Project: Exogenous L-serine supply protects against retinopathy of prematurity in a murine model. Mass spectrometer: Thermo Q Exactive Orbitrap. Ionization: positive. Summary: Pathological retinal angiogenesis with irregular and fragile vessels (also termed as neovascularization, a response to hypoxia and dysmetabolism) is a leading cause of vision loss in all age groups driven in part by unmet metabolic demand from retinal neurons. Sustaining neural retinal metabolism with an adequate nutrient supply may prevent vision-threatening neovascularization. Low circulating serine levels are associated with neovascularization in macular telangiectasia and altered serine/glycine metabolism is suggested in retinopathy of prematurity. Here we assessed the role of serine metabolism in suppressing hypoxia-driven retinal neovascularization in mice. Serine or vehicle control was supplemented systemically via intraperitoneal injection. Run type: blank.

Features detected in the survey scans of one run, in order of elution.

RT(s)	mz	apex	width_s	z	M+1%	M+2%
1345	143.154	8.0e3	177	-	-	-
1345	246.155	7.7e3	22	-	-	-
1345	353.006	7.1e3	20	-	-	-
1347	191.076	3.3e4	20	-	-	-
1347	231.068	1.5e4	20	-	-	-
1347	177.108	1.4e4	21	-	-	-
1348	199.090	1.1e4	21	-	-	-
1348	99.092	8.6e3	161	-	-	-
1348	297.040	7.1e3	20	-	-	-
1348	147.145	5.6e3	7	-	-	-
1350	191.102	1.5e4	25	-	-	-
1350	207.050	1.2e4	21	-	-	-
1350	225.051	6.7e3	13	-	-	-
1351	213.074	1.5e4	24	-	-	-
1351	192.159	6.5e3	130	-	-	-
1352	145.013	2.3e4	36	-	-	-
1352	74.108	1.4e4	66	-	-	-
1352	210.898	7.8e3	203	-	-	-
1352	98.995	6.4e3	25	-	-	-
1352	122.071	5.7e3	28	-	-	-
1354	212.896	7.4e3	159	-	-	-
1354	121.014	6.1e3	21	-	-	-
1354	172.169	5.9e3	68	-	-	-
1355	84.441	7.3e3	18	-	-	-
1355	131.129	6.4e3	8	-	-	-
1355	221.758	6.0e3	18	-	-	-
1355	191.073	5.8e3	13	-	-	-
1357	75.076	1.1e4	22	-	-	-
1357	109.076	6.3e3	29	-	-	-
1358	122.084	3.4e4	25	-	-	-
1358	197.100	1.9e4	23	-	-	-
1358	207.108	1.5e4	26	-	-	-
1358	219.108	1.2e4	25	-	-	-
1358	229.116	1.2e4	17	-	-	-
1358	114.103	9.9e3	25	-	-	-
1358	164.128	7.0e3	127	-	-	-
1358	110.060	6.1e3	15	-	-	-
1359	105.954	3.7e4	44	-	-	-
1359	127.098	1.3e4	28	-	-	-
1359	122.110	8.5e3	22	-	-	-
